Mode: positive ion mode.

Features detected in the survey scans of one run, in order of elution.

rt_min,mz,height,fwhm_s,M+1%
3.71,401.156,3.6e1,3,-
3.71,727.163,8.1e0,5,-
3.71,143.037,7.1e0,5,-
3.72,102.091,1.2e1,11,-
3.72,100.510,9.1e0,5,-
3.73,743.187,3.6e1,3,-
3.74,141.957,4.5e1,4,-
3.75,130.968,4.9e1,13,-
3.75,158.003,3.6e1,24,-
3.76,110.018,1.1e1,10,-
3.78,128.951,4.6e1,43,-
3.81,680.050,5.7e1,3,-
3.81,603.117,5.2e1,4,-
3.81,607.594,4.4e1,7,-
3.81,1794.304,2.2e1,3,-
3.81,619.089,2.0e1,3,-
3.81,598.130,1.3e1,6,-
3.81,358.547,9.1e0,3,-
3.81,318.522,8.1e0,3,-
3.81,564.139,4.4e1,4,-
3.81,1185.224,2.8e1,3,-
3.81,561.129,1.1e1,3,-
3.81,679.064,9.1e0,3,-
3.81,635.544,8.1e0,5,-
3.81,606.586,6.1e0,3,-
3.82,338.546,2.9e1,4,-
3.82,177.051,8.1e0,3,-
3.83,112.016,1.5e1,2,-
3.83,633.038,8.7e0,4,-
3.84,141.959,3.9e1,8,-
3.84,406.159,3.6e1,5,-
3.84,114.968,8.2e0,9,-
3.85,158.000,2.8e1,13,-
3.86,102.012,1.3e1,6,-
3.86,604.108,1.7e1,3,-
3.86,317.528,1.0e1,6,-
3.87,608.587,3.4e1,3,-
3.87,585.148,2.3e1,4,-
3.87,115.964,1.7e1,3,-
3.88,582.872,1.4e1,4,-
3.88,154.992,1.3e1,4,-
3.88,599.093,1.2e1,4,-
3.88,580.302,1.0e1,2,-
3.89,600.093,3.6e1,3,-
3.89,587.128,2.8e1,4,-
3.90,548.144,3.1e1,3,-
3.90,619.056,2.6e1,4,-
3.91,102.089,1.0e1,8,-
3.92,723.074,2.5e1,3,-
3.92,100.506,8.1e0,11,-
3.93,633.131,4.3e1,4,-
3.93,667.079,3.3e1,4,-
3.93,1832.391,1.4e1,2,-
3.94,666.060,4.0e1,3,-
3.94,627.139,3.5e1,3,-
3.94,635.109,2.9e1,4,-
3.94,662.049,1.6e1,3,-
3.94,169.974,9.1e0,5,-
3.94,114.963,8.1e0,7,-
3.95,649.097,1.8e1,2,-
3.97,787.188,2.4e1,3,-
3.97,640.257,1.7e1,5,-
3.97,757.200,4.1e1,4,-
3.98,727.195,5.5e1,3,-
3.99,566.144,2.4e1,3,-
4.00,111.018,3.0e1,31,-
4.00,102.013,1.5e1,9,-
4.01,141.958,4.2e1,27,-
4.02,207.135,1.4e1,3,-
4.03,209.153,4.0e1,3,-
4.03,130.008,9.1e0,5,-
4.03,113.963,5.7e1,23,-
4.03,112.960,1.0e1,5,-
4.04,653.292,2.7e1,3,-
4.04,110.017,1.4e1,5,-
4.05,158.004,3.7e1,6,-
4.06,102.089,1.5e1,5,-
4.07,665.059,5.2e1,3,-
4.07,589.104,1.8e1,3,-
4.08,1185.219,2.1e1,2,-
4.08,565.505,1.9e1,3,-
4.09,727.198,4.8e1,3,-
4.10,481.975,2.2e1,2,-
4.10,409.028,1.7e1,4,-
4.10,102.011,1.1e1,4,-
4.11,701.080,4.1e1,3,-
4.11,787.205,3.9e1,4,-
4.11,612.148,3.0e1,5,-
4.11,1409.178,9.1e0,3,-
4.12,612.163,3.3e1,5,-
4.12,115.967,8.1e0,2,-
4.13,431.092,3.4e1,3,-
4.13,840.064,2.1e1,2,-
4.13,154.995,1.1e1,3,-
4.13,365.130,9.7e0,4,-
4.14,112.013,1.3e1,3,-
4.14,111.020,2.9e1,3,-
4.14,159.099,2.3e1,2,-
4.15,773.181,4.9e1,3,-
4.15,691.971,7.1e0,3,-
